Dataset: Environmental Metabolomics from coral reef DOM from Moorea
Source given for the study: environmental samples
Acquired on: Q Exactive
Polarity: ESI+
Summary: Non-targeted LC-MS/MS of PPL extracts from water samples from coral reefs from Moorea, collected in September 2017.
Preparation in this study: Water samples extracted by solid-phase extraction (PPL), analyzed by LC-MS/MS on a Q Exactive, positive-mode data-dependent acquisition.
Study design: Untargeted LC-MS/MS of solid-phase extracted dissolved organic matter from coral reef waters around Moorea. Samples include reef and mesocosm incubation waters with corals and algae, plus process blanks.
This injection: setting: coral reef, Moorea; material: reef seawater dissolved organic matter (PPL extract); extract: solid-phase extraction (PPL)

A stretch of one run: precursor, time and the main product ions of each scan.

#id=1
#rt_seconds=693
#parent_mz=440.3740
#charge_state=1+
m/e	intensity
83.0857	0.567
95.0856	0.420
97.1014	0.380
109.1013	0.424
111.1169	0.594
113.0598	0.412
123.1169	0.406
137.1327	0.281
151.1120	0.216
167.1798	0.233
193.1588	0.279
235.2424	0.501
263.2372	0.330
345.3160	0.199
355.3003	0.240
363.3255	0.198
373.3107	1.000
391.3214	0.474

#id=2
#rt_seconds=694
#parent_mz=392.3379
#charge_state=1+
m/e	intensity
85.1014	0.042
87.0442	0.061
89.0598	0.037
103.0390	0.026
103.0754	0.064
107.0704	0.039
117.0547	1.000
119.0704	0.051
147.0653	0.027
179.0916	0.187
375.3110	0.027
392.3330	0.167

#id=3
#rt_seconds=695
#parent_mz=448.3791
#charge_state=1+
m/e	intensity
81.0701	0.043
93.0699	0.023
95.0856	0.054
109.1013	0.107
119.0857	0.030
137.0962	0.038
154.1228	0.486
186.1491	1.000
398.3425	0.028
416.3530	0.060

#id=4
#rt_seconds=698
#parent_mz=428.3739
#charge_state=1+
m/e	intensity
83.0857	0.305
95.0856	0.099
109.1013	0.246
123.1169	0.251
129.0911	0.157
135.1169	0.179
137.1326	0.218
151.1119	0.121
175.1482	0.249
193.1588	1.000
211.1694	0.290
257.1748	0.983
305.3199	0.106
315.3047	0.124
333.3153	0.468
351.3263	0.268
361.3105	0.268
411.3470	0.114

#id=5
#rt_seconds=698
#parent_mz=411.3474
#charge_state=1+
m/e	intensity
81.0702	0.161
83.0857	0.351
95.0857	0.270
109.1013	0.622
123.1170	0.567
129.0911	0.324
133.1012	0.151
135.1170	0.156
137.1326	0.297
151.1120	0.159
175.1482	0.207
193.1588	0.662
257.1748	0.341
305.3196	0.232
315.3053	0.290
333.3153	1.000
351.3257	0.263
361.3109	0.546

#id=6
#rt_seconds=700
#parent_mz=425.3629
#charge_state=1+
m/e	intensity
81.0701	0.168
83.0857	0.483
85.1013	0.134
95.0856	0.420
97.1012	0.214
109.1013	0.343
111.1169	0.138
123.1169	0.255
137.1326	0.204
151.1483	0.580
165.1640	0.164
179.1796	0.096
197.1539	0.075
263.2730	0.116
319.3358	0.240
347.3311	0.352
365.3418	1.000
375.3263	0.123

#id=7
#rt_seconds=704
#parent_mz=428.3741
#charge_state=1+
m/e	intensity
83.0857	0.268
109.1013	0.062
113.0598	0.146
121.1013	0.087
123.1170	0.058
129.0911	0.314
133.1011	0.060
135.1169	0.191
137.1326	0.175
151.1120	0.117
175.1483	0.303
193.1589	1.000
211.1695	0.184
221.1539	0.501
239.1646	0.053
257.1748	0.275
283.2629	0.076
365.3415	0.055

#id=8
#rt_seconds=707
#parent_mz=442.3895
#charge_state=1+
m/e	intensity
81.0701	0.128
83.0857	1.000
95.0855	0.231
97.1012	0.167
109.1012	0.231
111.1169	0.117
123.1168	0.703
137.1325	0.511
143.1067	0.126
151.1482	0.295
239.2370	0.248
267.2318	0.274
319.3359	0.316
347.3311	0.458
365.3417	0.776
375.3259	0.263
393.3365	0.141
411.3470	0.220

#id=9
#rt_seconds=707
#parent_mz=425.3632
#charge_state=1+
m/e	intensity
81.0701	0.133
83.0857	1.000
95.0856	0.234
97.1012	0.151
109.1013	0.229
111.1169	0.099
123.1169	0.696
137.1326	0.496
143.1068	0.115
151.1483	0.170
221.2267	0.093
239.2371	0.226
267.2319	0.202
319.3360	0.234
329.3203	0.084
347.3312	0.326
365.3419	0.305
375.3262	0.141

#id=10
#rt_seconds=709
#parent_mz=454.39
m/e	intensity
81.0701	0.213
83.0856	0.208
95.0856	0.420
97.1014	0.185
109.1014	0.480
113.0598	0.222
123.1169	0.376
137.1326	0.214
147.1169	0.308
221.1903	0.284
249.2579	0.471
277.2526	0.664
359.3317	0.332
369.3160	0.265
377.3412	0.243
387.3263	1.000
405.3368	0.344
437.3645	0.190

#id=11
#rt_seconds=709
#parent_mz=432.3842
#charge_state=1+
m/e	intensity
81.0701	0.112
83.0858	0.073
91.0542	0.095
93.0700	1.000
95.0857	0.080
97.1013	0.067
98.0966	0.124
105.0699	0.074
107.0857	0.109
109.1012	0.084
110.0966	0.190
121.1016	0.065
133.1013	0.792
150.1281	0.144
151.1119	0.579
168.1386	0.571
247.2419	0.060
282.2794	0.179

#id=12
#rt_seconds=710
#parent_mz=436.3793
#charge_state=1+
m/e	intensity
81.0702	0.021
95.0856	0.156
97.1013	0.081
112.1121	0.022
123.0805	0.031
140.1071	0.438
172.1334	1.000

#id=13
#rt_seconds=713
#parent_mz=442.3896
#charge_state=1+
m/e	intensity
81.0701	0.092
83.0857	1.000
95.0856	0.131
97.1012	0.167
109.1012	0.176
111.1169	0.125
123.1169	0.663
137.1326	0.469
143.1068	0.169
221.2266	0.096
239.2371	0.278
267.2318	0.349
319.3360	0.308
329.3205	0.112
347.3312	0.549
365.3418	0.639
375.3261	0.239
411.3471	0.234

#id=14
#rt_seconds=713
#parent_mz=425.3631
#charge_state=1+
m/e	intensity
81.0701	0.110
83.0857	1.000
95.0856	0.177
97.1013	0.195
109.1013	0.202
111.1169	0.105
123.1169	0.675
137.1326	0.481
143.1068	0.132
221.2267	0.087
239.2371	0.251
263.2730	0.058
267.2317	0.199
319.3359	0.212
329.3201	0.094
347.3311	0.353
365.3418	0.188
375.3261	0.140

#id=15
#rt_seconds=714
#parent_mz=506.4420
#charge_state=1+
m/e	intensity
81.0701	0.081
83.0857	0.186
85.1013	0.042
89.0598	1.000
95.0856	0.097
97.1013	0.242
107.0705	0.027
109.1012	0.056
111.1169	0.134
123.1167	0.027
125.1325	0.039
133.0860	0.635
151.0967	0.057
177.1124	0.130
195.1225	0.039
239.1491	0.258
447.3472	0.038
489.4153	0.191

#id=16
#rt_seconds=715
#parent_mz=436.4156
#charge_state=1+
m/e	intensity
81.0701	0.076
95.0856	0.178
97.1012	0.046
123.0803	0.023
140.1071	0.228
154.1593	0.060
172.1335	0.488
172.1698	1.000

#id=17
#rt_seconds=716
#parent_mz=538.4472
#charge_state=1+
m/e	intensity
83.0857	0.221
95.0856	0.235
109.1014	0.311
119.0858	0.635
121.1013	1.000
123.0806	0.764
123.1173	0.277
133.1016	0.241
137.1324	0.348
161.1329	0.569
207.1382	0.321
425.3762	0.304
429.3722	0.407
443.3900	0.242
453.3724	0.351
461.3982	0.371
471.3837	0.901
489.3952	0.581

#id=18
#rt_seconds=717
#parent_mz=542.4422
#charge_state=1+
m/e	intensity
81.0701	0.075
95.0856	0.095
109.1014	0.156
123.1169	1.000
133.1013	0.086
151.1120	0.700
183.1382	0.715
191.1431	0.082
239.2370	0.151
267.2320	0.141
305.2836	0.135
323.2945	0.115
387.3627	0.192
397.3470	0.093
405.3734	0.259
415.3574	0.482
433.3681	0.624
465.3944	0.501

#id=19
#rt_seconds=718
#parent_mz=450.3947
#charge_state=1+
m/e	intensity
95.0856	0.042
109.1013	0.125
119.0856	0.030
137.0962	0.046
154.1228	0.668
186.1490	1.000
418.3683	0.040
450.4004	0.147

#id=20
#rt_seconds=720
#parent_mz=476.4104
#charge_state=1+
m/e	intensity
81.0701	0.055
93.0700	0.021
95.0858	0.035
121.1010	0.023
135.1177	0.022
147.1166	0.024
182.1543	0.525
214.1805	1.000
426.3741	0.041
444.3847	0.091

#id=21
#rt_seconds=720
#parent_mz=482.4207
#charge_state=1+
m/e	intensity
81.0701	0.055
91.0543	0.069
93.0699	0.104
95.0856	0.246
97.1012	0.071
109.1013	0.326
119.0858	0.248
137.0964	0.796
149.1330	0.051
154.1229	0.414
169.1227	0.210
186.1491	1.000
187.1324	0.058
201.1487	0.261
227.2009	0.145
247.2423	0.063
265.2527	0.073
282.2790	0.296

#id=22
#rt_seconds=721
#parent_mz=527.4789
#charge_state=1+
m/e	intensity
95.0858	0.030
109.1014	0.062
119.0860	0.023
137.0962	0.065
154.1228	0.419
186.1491	1.000
214.1806	0.029
282.2797	0.029
418.3678	0.060
450.3943	0.130

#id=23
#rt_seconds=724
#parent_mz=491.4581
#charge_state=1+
m/e	intensity
81.0696	0.021
95.0855	0.032
109.1012	0.022
182.1542	0.028
210.1855	1.000
227.2121	0.187
474.4308	0.038

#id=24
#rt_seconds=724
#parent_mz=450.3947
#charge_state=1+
m/e	intensity
95.0856	0.032
109.1013	0.114
119.0856	0.024
137.0962	0.043
154.1228	0.658
186.1490	1.000
418.3683	0.027

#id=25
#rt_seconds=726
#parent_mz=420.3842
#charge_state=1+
m/e	intensity
79.0545	0.044
81.0702	0.023
83.0495	0.026
93.0701	0.034
95.0857	0.067
107.0858	0.042
117.0548	0.103
121.1014	0.031
124.1123	0.112
138.1279	1.000
139.1119	0.362
156.1386	0.604

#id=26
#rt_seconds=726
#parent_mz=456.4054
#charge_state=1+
m/e	intensity
81.0703	0.122
83.0858	1.000
95.0856	0.173
97.1012	0.146
109.1013	0.199
111.1167	0.118
123.1170	0.602
137.1326	0.497
253.2529	0.200
281.2474	0.235
333.3512	0.180
347.3311	0.162
361.3471	0.304
365.3413	0.181
379.3583	0.508
389.3420	0.194
393.3365	0.145
425.3621	0.165

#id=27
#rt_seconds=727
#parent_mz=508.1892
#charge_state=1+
m/e	intensity
95.0858	0.021
123.1168	0.024
153.1388	0.057
237.0795	1.000
372.1676	0.170

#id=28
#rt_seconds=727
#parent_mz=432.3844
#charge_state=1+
m/e	intensity
81.0701	0.049
91.0543	0.227
93.0700	0.356
95.0856	0.063
107.0856	0.153
109.1013	0.031
110.0966	0.049
119.0857	0.832
125.0961	0.039
133.1014	0.065
136.1123	1.000
138.1281	0.046
150.1277	0.034
151.1120	0.369
168.1385	0.446
170.1541	0.057
282.2804	0.032
400.3581	0.099

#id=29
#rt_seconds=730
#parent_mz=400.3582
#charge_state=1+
m/e	intensity
91.0543	0.105
93.0701	0.095
119.0857	1.000
136.1124	0.320

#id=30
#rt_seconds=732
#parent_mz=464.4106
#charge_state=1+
m/e	intensity
81.0701	0.044
91.0543	0.022
95.0858	0.020
109.1015	0.020
121.1013	0.022
123.1169	0.031
133.1013	0.034
151.1119	0.022
168.1386	0.830
200.1648	1.000
432.3842	0.072

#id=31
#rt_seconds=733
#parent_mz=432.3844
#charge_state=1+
m/e	intensity
81.0703	0.047
90.9767	0.049
91.0543	0.219
93.0700	0.363
95.0857	0.053
107.0855	0.071
109.1014	0.039
110.0964	0.054
119.0857	0.829
121.1012	0.033
125.0962	0.030
133.1014	0.054
136.1123	1.000
138.1281	0.045
150.1280	0.036
151.1120	0.385
168.1385	0.538
400.3583	0.080

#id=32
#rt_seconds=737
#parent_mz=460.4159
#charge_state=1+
m/e	intensity
81.0702	0.106
83.0858	0.068
91.0544	0.087
93.0701	1.000
95.0855	0.044
98.0967	0.137
105.0701	0.066
107.0857	0.109
109.1015	0.050
110.0966	0.189
125.0960	0.039
133.1013	0.894
150.1280	0.147
151.1120	0.641
168.1386	0.386
293.2850	0.049
310.3102	0.150
390.3734	0.037

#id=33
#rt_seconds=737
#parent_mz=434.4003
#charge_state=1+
m/e	intensity
81.0701	0.167
93.0700	1.000
95.0856	0.104
98.0966	0.291
107.0856	0.141
109.1015	0.079
110.0965	0.135
121.1011	0.113
133.1013	0.803
138.1278	0.149
150.1278	0.179
151.1119	0.604
152.1437	0.078
153.1277	0.200
168.1386	0.320
170.1539	0.094
171.1384	0.097
284.2947	0.766

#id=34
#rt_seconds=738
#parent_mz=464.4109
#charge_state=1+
m/e	intensity
81.0701	0.045
109.1014	0.022
123.1170	0.026
133.1013	0.031
168.1385	0.778
200.1647	1.000
432.3842	0.067

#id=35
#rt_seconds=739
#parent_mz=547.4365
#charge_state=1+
m/e	intensity
83.0494	0.823
95.0857	0.929
97.1013	0.446
109.1014	0.370
123.0807	1.000
173.0963	0.406
191.1071	0.440
229.1591	0.689
239.2377	0.282
247.1700	0.328
305.2831	0.460
343.3364	0.384
345.3154	0.556
405.3365	0.673
443.3884	0.332
493.4044	0.490
501.4315	0.928
511.4153	0.476

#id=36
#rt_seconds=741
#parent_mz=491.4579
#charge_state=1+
m/e	intensity
81.0702	0.024
95.0856	0.030
109.1015	0.020
154.1221	0.024
210.1855	1.000
227.2120	0.110
474.4298	0.029

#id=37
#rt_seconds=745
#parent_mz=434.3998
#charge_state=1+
m/e	intensity
79.0545	0.156
81.0701	0.041
85.0649	0.038
93.0700	0.348
95.0857	0.073
121.1013	0.646
138.1279	0.876
152.1435	0.086
153.1276	1.000
170.1542	0.105
402.3734	0.177

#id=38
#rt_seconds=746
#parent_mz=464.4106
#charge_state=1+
m/e	intensity
81.0701	0.039
95.0857	0.197
97.1013	0.098
109.1014	0.030
123.0805	0.039
140.1072	0.455
168.1385	0.024
172.1335	1.000
182.1909	0.035
200.1650	0.020
200.2012	0.271

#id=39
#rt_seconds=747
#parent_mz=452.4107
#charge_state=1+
m/e	intensity
81.0701	0.042
95.0855	0.028
135.1168	0.023
182.1542	0.889
214.1804	1.000
420.3841	0.028

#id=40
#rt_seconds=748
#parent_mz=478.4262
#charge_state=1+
m/e	intensity
81.0701	0.051
84.0810	0.027
95.0856	0.036
135.1170	0.029
147.1169	0.028
182.1542	0.852
214.1804	1.000
446.3998	0.080

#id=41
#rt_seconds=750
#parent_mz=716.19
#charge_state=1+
m/e	intensity
91.0575	0.162
107.0523	0.059
149.0452	0.030
163.0606	0.057
167.0555	0.054
181.0711	0.140
223.0643	0.040
225.0434	0.046
237.0795	1.000
285.0095	0.031
299.0620	0.031
311.0974	0.036
342.9975	0.042
355.0696	0.051
357.0126	0.114
359.0291	0.426
371.0650	0.193
445.0841	0.746

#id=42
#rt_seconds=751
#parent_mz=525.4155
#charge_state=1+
m/e	intensity
83.0858	0.364
95.0857	0.162
97.1012	0.175
109.1012	0.273
121.1012	0.059
123.1169	0.394
151.1120	0.138
263.2378	0.075
265.2521	0.075
321.2802	0.066
387.3627	0.424
405.3737	0.327
415.3579	0.310
433.3681	1.000
461.3619	0.479
465.3939	0.613
507.4104	0.074
525.4193	0.401

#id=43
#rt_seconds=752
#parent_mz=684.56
m/e	intensity
83.0857	0.057
85.1013	0.145
87.0442	0.095
89.0599	1.000
91.0575	0.033
97.1013	0.091
99.0804	0.023
99.1170	0.021
107.0699	0.023
111.1167	0.068
115.0755	0.027
117.0912	0.159
133.0860	0.582
177.1124	0.182
341.3422	0.029
355.0688	0.027
359.0293	0.061
447.3448	0.024

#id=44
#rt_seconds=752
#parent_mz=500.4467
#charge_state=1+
m/e	intensity
91.0541	0.131
93.0700	1.000
95.0856	0.105
105.0701	0.149
107.0857	0.088
110.0966	0.261
119.0857	0.155
121.1014	0.104
133.1014	0.082
145.1014	0.322
149.1328	0.086
159.1169	0.255
161.1327	0.787
173.1329	0.163
201.1638	0.688
219.1749	0.314
236.2011	0.465
282.2787	0.138

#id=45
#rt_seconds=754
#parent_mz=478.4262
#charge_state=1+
m/e	intensity
81.0701	0.036
84.0809	0.023
95.0856	0.023
135.1168	0.021
182.1542	0.724
214.1804	1.000
446.3994	0.066
478.4329	0.206

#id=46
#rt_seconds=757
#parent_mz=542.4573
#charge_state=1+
m/e	intensity
134.0602	0.125
190.1227	0.054
191.1071	0.031
199.1691	0.021
219.1754	0.024
222.1491	0.170
246.1848	0.026
278.2115	1.000
510.4336	0.030
542.4606	0.213

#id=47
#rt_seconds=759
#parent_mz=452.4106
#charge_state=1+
m/e	intensity
95.0856	0.027
109.1013	0.107
119.0856	0.025
137.0963	0.035
154.1228	0.683
186.1491	1.000
411.2154	0.026

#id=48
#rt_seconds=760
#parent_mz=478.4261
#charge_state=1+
m/e	intensity
81.0701	0.022
95.0856	0.039
109.1013	0.116
119.0856	0.030
137.0963	0.041
154.1228	0.617
182.1541	0.031
186.1490	1.000
214.1803	0.039
446.3993	0.048
478.4318	0.191

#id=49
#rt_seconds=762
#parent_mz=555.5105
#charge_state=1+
m/e	intensity
95.0860	0.020
109.1014	0.065
137.0964	0.050
154.1229	0.344
186.1491	1.000
198.9750	0.031
214.1807	0.038
310.3102	0.022
446.3992	0.053
478.4253	0.121

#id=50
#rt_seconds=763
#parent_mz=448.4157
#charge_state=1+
m/e	intensity
79.0545	0.131
81.0700	0.093
85.0650	0.243
90.9768	0.047
93.0700	0.279
95.0856	0.039
107.0857	0.260
107.9668	0.037
109.1012	0.021
135.1170	0.793
152.1436	1.000
158.9645	0.039
166.1586	0.034
167.1433	0.947
184.1698	0.799
416.3892	0.233

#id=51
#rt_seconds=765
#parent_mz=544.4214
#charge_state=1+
m/e	intensity
81.0701	0.159
83.0856	0.053
87.0440	0.076
95.0854	0.055
99.0805	0.585
101.0598	1.000
119.0704	0.206
129.0913	0.066
131.0703	0.078
135.1170	0.064
187.1332	0.115
199.1331	0.051
217.1441	0.060
247.2424	0.034
265.2521	0.072
279.2149	0.059
409.3321	0.367
527.3947	0.873

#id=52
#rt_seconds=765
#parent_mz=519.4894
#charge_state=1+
m/e	intensity
81.0700	0.032
95.0857	0.035
109.1013	0.022
210.1856	1.000
227.2124	0.187
238.2168	0.079
502.4616	0.050

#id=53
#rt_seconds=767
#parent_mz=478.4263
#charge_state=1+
m/e	intensity
95.0856	0.029
109.1014	0.083
137.0963	0.034
154.1229	0.432
186.1491	1.000
446.3993	0.047

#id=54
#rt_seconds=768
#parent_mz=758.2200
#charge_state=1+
m/e	intensity
91.0575	0.296
149.0453	0.130
167.0558	0.379
221.0844	0.067
225.0435	0.181
239.0952	0.283
281.0509	0.101
283.0302	0.045
285.0101	0.104
299.0617	1.000
342.9989	0.031
344.9768	0.149
355.0710	0.125
359.0293	0.374
415.0374	0.154
429.0893	0.131
447.3473	0.035
503.1103	0.045

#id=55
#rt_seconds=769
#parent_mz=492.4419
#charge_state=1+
m/e	intensity
81.0700	0.053
95.0856	0.060
109.1005	0.021
117.0548	0.050
149.1325	0.032
161.1324	0.027
178.1589	0.023
196.1698	0.888
228.1960	1.000
460.4149	0.089

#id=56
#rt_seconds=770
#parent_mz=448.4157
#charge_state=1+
m/e	intensity
79.0545	0.074
81.0702	0.026
85.0649	0.134
90.9767	0.058
93.0699	0.159
95.0857	0.087
107.0854	0.153
109.1016	0.052
121.1014	0.025
135.1171	0.516
138.1279	1.000
139.1119	0.286
152.1435	0.620
156.1387	0.574
158.9645	0.031
167.1433	0.581
184.1697	0.482
416.3898	0.179

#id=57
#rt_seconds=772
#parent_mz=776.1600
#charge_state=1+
m/e	intensity
91.0575	0.239
107.0524	0.105
149.0452	0.078
163.0610	0.089
167.0556	0.154
181.0715	0.166
225.0427	0.062
237.0796	0.198
285.0093	0.093
299.0619	0.131
341.0199	0.039
342.9982	0.071
355.0703	0.077
357.0127	0.155
359.0292	0.585
371.0650	0.324
418.9956	0.044
445.0844	1.000

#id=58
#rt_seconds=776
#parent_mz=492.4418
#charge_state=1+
m/e	intensity
81.0701	0.045
95.0855	0.043
109.1008	0.022
196.1698	0.681
228.1961	1.000
460.4146	0.064

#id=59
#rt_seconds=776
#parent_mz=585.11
m/e	intensity
87.0442	0.042
91.0573	0.024
115.0754	0.037
117.0911	0.074
157.1224	0.027
175.1329	0.057
223.0645	0.043
224.0643	0.030
225.0618	0.035
233.1747	0.037
237.0796	1.000
238.0804	0.960
239.0768	0.793
240.0776	0.394
311.0970	0.032
312.0983	0.055
313.0948	0.053
314.0959	0.053

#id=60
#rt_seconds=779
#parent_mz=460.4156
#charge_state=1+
m/e	intensity
81.0701	0.025
91.0544	0.186
93.0700	0.281
95.0856	0.061
107.0856	0.051
109.1011	0.021
110.0966	0.023
119.0857	0.707
121.1012	0.046
123.0810	0.022
136.1122	1.000
138.1280	0.022
151.1120	0.298
168.1384	0.426
179.1435	0.023
310.3107	0.022
428.3851	0.075

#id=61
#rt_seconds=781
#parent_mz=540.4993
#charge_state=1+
m/e	intensity
81.0701	0.108
83.0857	0.160
95.0857	0.267
97.1012	0.261
109.1014	0.294
111.1169	0.130
123.1169	0.226
125.1324	0.029
137.1324	0.098
151.1482	0.067
221.2268	0.344
239.2372	1.000
265.2521	0.108
267.2320	0.545
277.2894	0.089
305.2838	0.030
313.2729	0.089
323.2945	0.499

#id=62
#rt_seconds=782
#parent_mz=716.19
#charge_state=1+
m/e	intensity
91.0575	0.301
107.0525	0.038
149.0454	0.092
163.0606	0.258
167.0556	0.218
181.0712	0.700
225.0438	0.080
237.0797	1.000
239.0953	0.109
253.0746	0.072
285.0104	0.042
299.0625	0.078
311.0986	0.070
359.0298	0.180
371.0653	0.127
418.9970	0.092
445.0840	0.211
667.1358	0.114

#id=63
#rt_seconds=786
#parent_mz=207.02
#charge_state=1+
m/e	intensity
115.9642	1.000
116.9720	0.060
133.9748	0.308
156.9909	0.081
165.9912	0.081
184.0018	0.122

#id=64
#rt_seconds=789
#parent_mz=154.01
m/e	intensity
84.9599	0.555
89.0021	0.500
89.9508	0.162
90.0009	0.941
98.0074	0.209
99.0061	0.351
101.0113	0.798
102.0111	0.141
112.9668	1.000
112.9784	0.135
113.0169	0.315
113.9638	0.156
117.9597	0.123
119.9574	0.196
130.9776	0.335
130.9892	0.159
135.9702	0.107
137.9676	0.108

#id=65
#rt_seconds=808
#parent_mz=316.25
m/e	intensity
80.0271	0.187
108.9418	0.216
248.9990	0.236
271.1886	0.349
285.7343	0.213
287.8861	1.000
